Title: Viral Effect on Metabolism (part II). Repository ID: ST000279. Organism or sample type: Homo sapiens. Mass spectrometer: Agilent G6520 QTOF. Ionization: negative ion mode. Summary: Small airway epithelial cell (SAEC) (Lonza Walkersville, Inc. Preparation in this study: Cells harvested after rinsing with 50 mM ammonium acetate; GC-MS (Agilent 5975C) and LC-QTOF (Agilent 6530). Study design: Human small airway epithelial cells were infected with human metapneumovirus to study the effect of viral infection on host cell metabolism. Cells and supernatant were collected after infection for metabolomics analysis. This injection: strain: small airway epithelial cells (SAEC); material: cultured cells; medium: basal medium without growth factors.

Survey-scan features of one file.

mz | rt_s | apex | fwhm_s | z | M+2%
129.052 | 497 | 2.2e3 | 22 | - | -
398.877 | 497 | 2.1e3 | 26 | - | -
660.862 | 497 | 1.9e3 | 20 | - | -
946.831 | 497 | 1.5e3 | 16 | - | -
608.899 | 497 | 1.5e3 | 22 | - | -
626.884 | 497 | 1.3e3 | 23 | - | -
998.959 | 497 | 1.3e3 | 18 | - | -
892.869 | 497 | 1.3e3 | 18 | - | -
662.859 | 498 | 3.5e3 | 20 | - | -
342.916 | 498 | 2.9e3 | 28 | - | -
722.817 | 498 | 2.3e3 | 21 | - | -
890.869 | 498 | 2.0e3 | 17 | - | -
206.021 | 498 | 1.9e3 | 35 | - | -
948.828 | 498 | 1.8e3 | 18 | - | -
382.902 | 498 | 1.7e3 | 26 | - | -
724.816 | 498 | 1.6e3 | 19 | - | -
387.042 | 498 | 1.6e3 | 27 | - | -
440.854 | 498 | 1.5e3 | 24 | - | -
1058.919 | 498 | 1.4e3 | 19 | - | -
664.858 | 499 | 2.8e3 | 20 | - | -
264.994 | 499 | 2.8e3 | 10 | - | -
289.064 | 499 | 2.1e3 | 17 | - | -
458.833 | 499 | 1.8e3 | 23 | - | -
782.774 | 499 | 1.2e3 | 17 | - | -
838.735 | 499 | 1.2e3 | 16 | - | -
340.919 | 500 | 3.2e3 | 30 | - | -
391.071 | 500 | 1.9e3 | 40 | - | -
780.775 | 500 | 1.7e3 | 19 | - | -
367.025 | 500 | 1.6e3 | 20 | - | -
950.826 | 500 | 1.2e3 | 16 | - | -
1006.790 | 500 | 1.2e3 | 17 | - | -
840.731 | 500 | 1.2e3 | 15 | - | -
323.100 | 500 | 1.2e3 | 16 | - | -
434.853 | 501 | 3.0e3 | 23 | - | -
214.028 | 501 | 2.7e3 | 8 | - | -
177.040 | 501 | 2.6e3 | 63 | - | -
400.875 | 501 | 2.4e3 | 24 | - | -
307.005 | 501 | 2.3e3 | 41 | - | -
342.972 | 501 | 1.2e3 | 22 | - | -
547.944 | 501 | 1.2e3 | 23 | - | -
1008.788 | 501 | 1.2e3 | 20 | - | -
612.722 | 502 | 1.6e3 | 16 | - | -
778.779 | 502 | 1.5e3 | 19 | - | -
472.974 | 502 | 1.5e3 | 6 | - | -
496.807 | 503 | 2.9e3 | 20 | - | -
552.768 | 503 | 2.3e3 | 20 | - | -
554.765 | 503 | 2.2e3 | 19 | - | -
492.811 | 503 | 2.0e3 | 17 | - | -
610.726 | 503 | 1.6e3 | 17 | - | -
198.892 | 503 | 1.6e3 | 37 | - | -
556.765 | 503 | 1.5e3 | 13 | - | -
402.873 | 503 | 1.4e3 | 25 | - | -
276.049 | 503 | 1.4e3 | 57 | - | -
670.682 | 503 | 1.2e3 | 15 | - | -
258.060 | 503 | 1.2e3 | 9 | - | -
438.850 | 504 | 3.5e3 | 18 | - | -
274.051 | 504 | 2.8e3 | 69 | - | -
246.980 | 504 | 2.2e3 | 47 | - | -
339.053 | 504 | 1.6e3 | 13 | - | -
614.724 | 504 | 1.6e3 | 18 | - | -
269.979 | 504 | 1.5e3 | 41 | - | -
516.791 | 504 | 1.2e3 | 20 | - | -
494.809 | 505 | 3.4e3 | 21 | - | -
498.808 | 505 | 1.6e3 | 24 | - | -
234.003 | 505 | 1.4e3 | 39 | - | -
388.129 | 505 | 1.3e3 | 54 | - | -
96.922 | 505 | 1.2e3 | 30 | - | -
388.817 | 505 | 1.2e3 | 10 | - | -
866.996 | 505 | 1.2e3 | 47 | - | -
181.004 | 506 | 3.6e3 | 49 | - | -
270.797 | 506 | 3.5e3 | 28 | - | -
331.048 | 506 | 2.2e3 | 4 | - | -
152.938 | 506 | 2.1e3 | 43 | - | -
221.015 | 506 | 1.8e3 | 33 | - | -
814.845 | 506 | 1.4e3 | 16 | - | -
419.084 | 507 | 2.5e3 | 39 | - | -
494.965 | 507 | 1.7e3 | 72 | - | -
210.841 | 507 | 1.3e3 | 24 | - | -
364.965 | 507 | 1.2e3 | 24 | - | -
1041.041 | 507 | 1.2e3 | 97 | - | -
523.055 | 508 | 3.9e3 | 18 | - | -
581.012 | 508 | 3.6e3 | 17 | - | -
266.803 | 508 | 3.4e3 | 26 | - | -
696.932 | 508 | 3.1e3 | 14 | - | -
233.002 | 508 | 1.9e3 | 20 | - | -
423.084 | 508 | 1.3e3 | 10 | - | -
579.017 | 509 | 3.2e3 | 17 | - | -
115.023 | 509 | 3.1e3 | 33 | - | -
636.975 | 509 | 2.8e3 | 15 | - | -
694.946 | 509 | 2.2e3 | 17 | - | -
640.970 | 509 | 2.1e3 | 18 | - | -
812.853 | 509 | 1.3e3 | 6 | - | -
694.940 | 510 | 2.5e3 | 12 | - | -
754.888 | 510 | 2.1e3 | 14 | - | -
256.850 | 510 | 1.9e3 | 27 | - | -
258.848 | 510 | 1.7e3 | 37 | - | -
535.167 | 510 | 1.6e3 | 24 | - | -
344.993 | 510 | 1.5e3 | 14 | - | -
270.976 | 510 | 1.5e3 | 33 | - | -
583.011 | 510 | 1.4e3 | 14 | - | -
272.795 | 510 | 1.3e3 | 12 | - | -
347.010 | 510 | 1.3e3 | 7 | - | -
199.804 | 510 | 1.3e3 | 34 | - | -
754.894 | 511 | 2.1e3 | 17 | - | -
756.887 | 511 | 2.0e3 | 13 | - | -
134.896 | 511 | 1.6e3 | 7 | - | -
262.064 | 511 | 1.2e3 | 16 | - | -
752.895 | 511 | 1.2e3 | 10 | - | -
193.007 | 512 | 2.3e3 | 45 | - | -
698.927 | 512 | 2.3e3 | 15 | - | -
899.054 | 512 | 1.7e3 | 13 | - | -
485.081 | 512 | 1.4e3 | 27 | - | -
222.936 | 512 | 1.4e3 | 57 | - | -
251.068 | 512 | 1.2e3 | 31 | - | -
638.971 | 513 | 3.8e3 | 17 | - | -
702.756 | 513 | 1.5e3 | 19 | - | -
764.709 | 513 | 1.4e3 | 19 | - | -
388.823 | 513 | 1.3e3 | 31 | - | -
250.835 | 513 | 1.3e3 | 19 | - | -
897.054 | 513 | 1.2e3 | 12 | - | -
263.050 | 514 | 2.5e3 | 9 | - | -
201.038 | 514 | 2.3e3 | 46 | - | -
161.994 | 514 | 2.0e3 | 67 | - | -
168.965 | 514 | 1.5e3 | 11 | - | -
337.237 | 514 | 1.5e3 | 7 | - | -
521.151 | 514 | 1.4e3 | 98 | - | -
762.711 | 514 | 1.4e3 | 20 | - | -
706.752 | 514 | 1.4e3 | 24 | - | -
958.999 | 514 | 1.3e3 | 12 | - | -
255.107 | 514 | 1.2e3 | 12 | - | -
154.880 | 514 | 1.2e3 | 30 | - | -
405.069 | 515 | 2.2e3 | 29 | - | -
956.988 | 515 | 2.0e3 | 27 | - | -
723.180 | 515 | 1.8e3 | 20 | - | -
841.094 | 515 | 1.7e3 | 17 | - | -
211.067 | 515 | 1.6e3 | 33 | - | -
839.097 | 515 | 1.6e3 | 14 | - | -
427.123 | 515 | 1.5e3 | 25 | - | -
480.963 | 515 | 1.2e3 | 50 | - | -
507.059 | 515 | 1.2e3 | 43 | - | -
434.945 | 516 | 3.2e3 | 97 | - | -
490.906 | 516 | 1.9e3 | 95 | - | -
637.061 | 516 | 1.6e3 | 6 | - | -
706.992 | 516 | 1.3e3 | 174 | - | -
760.716 | 516 | 1.2e3 | 16 | - | -
1024.794 | 516 | 1.2e3 | 11 | - | -
1196.672 | 516 | 1.2e3 | 15 | - | -
257.060 | 517 | 3.8e3 | 7 | - | -
781.137 | 517 | 1.9e3 | 20 | - | -
530.057 | 517 | 1.4e3 | 13 | - | -
320.952 | 517 | 1.2e3 | 5 | - | -
783.133 | 517 | 1.2e3 | 14 | - | -
198.972 | 517 | 1.2e3 | 33 | - | -
328.984 | 517 | 1.2e3 | 19 | - | -
665.222 | 518 | 2.1e3 | 20 | - | -
318.040 | 518 | 1.9e3 | 5 | - | -
527.126 | 520 | 1.3e3 | 10 | - | -
469.927 | 520 | 1.2e3 | 13 | - | -
365.265 | 521 | 1.5e3 | 126 | - | -
368.983 | 521 | 1.2e3 | 12 | - | -
262.066 | 521 | 1.2e3 | 16 | - | -
416.973 | 522 | 1.5e3 | 13 | - | -
258.050 | 522 | 1.2e3 | 12 | - | -
422.992 | 522 | 1.2e3 | 27 | - | -
695.021 | 523 | 2.1e3 | 14 | - | -
359.017 | 523 | 1.4e3 | 45 | - | -
481.034 | 524 | 1.6e3 | 51 | - | -
429.041 | 524 | 1.4e3 | 59 | - | -
505.077 | 524 | 1.2e3 | 31 | - | -
516.936 | 525 | 1.2e3 | 34 | - | -
214.029 | 526 | 1.5e3 | 7 | - | -
456.991 | 526 | 1.3e3 | 34 | - | -
750.984 | 526 | 1.2e3 | 67 | - | -
381.065 | 526 | 1.2e3 | 24 | - | -
580.172 | 526 | 1.2e3 | 26 | - | -
693.027 | 527 | 1.9e3 | 91 | - | -
601.153 | 527 | 1.3e3 | 39 | - | -
637.091 | 528 | 2.4e3 | 43 | - | -
416.966 | 528 | 1.6e3 | 20 | - | -
494.900 | 528 | 1.4e3 | 57 | - | -
241.092 | 528 | 1.4e3 | 20 | - | -
411.047 | 529 | 2.4e3 | 11 | - | -
253.029 | 529 | 1.3e3 | 10 | - | -
997.022 | 529 | 1.2e3 | 37 | - | -
415.146 | 530 | 1.8e3 | 24 | - | -
339.040 | 530 | 1.3e3 | 53 | - | -
520.159 | 531 | 1.5e3 | 40 | - | -
837.191 | 531 | 1.4e3 | 38 | - | -
313.019 | 531 | 1.3e3 | 39 | - | -
311.170 | 531 | 1.2e3 | 9 | - | -
483.097 | 532 | 3.5e3 | 52 | - | -
364.115 | 532 | 1.9e3 | 40 | - | -
378.982 | 532 | 1.2e3 | 85 | - | -
609.184 | 532 | 1.2e3 | 29 | - | -
393.162 | 533 | 2.6e3 | 50 | - | -
431.108 | 533 | 2.0e3 | 61 | - | -
403.095 | 533 | 1.2e3 | 51 | - | -
424.079 | 533 | 1.2e3 | 16 | - | -
371.086 | 534 | 2.1e3 | 36 | - | -
518.931 | 534 | 1.2e3 | 22 | - | -
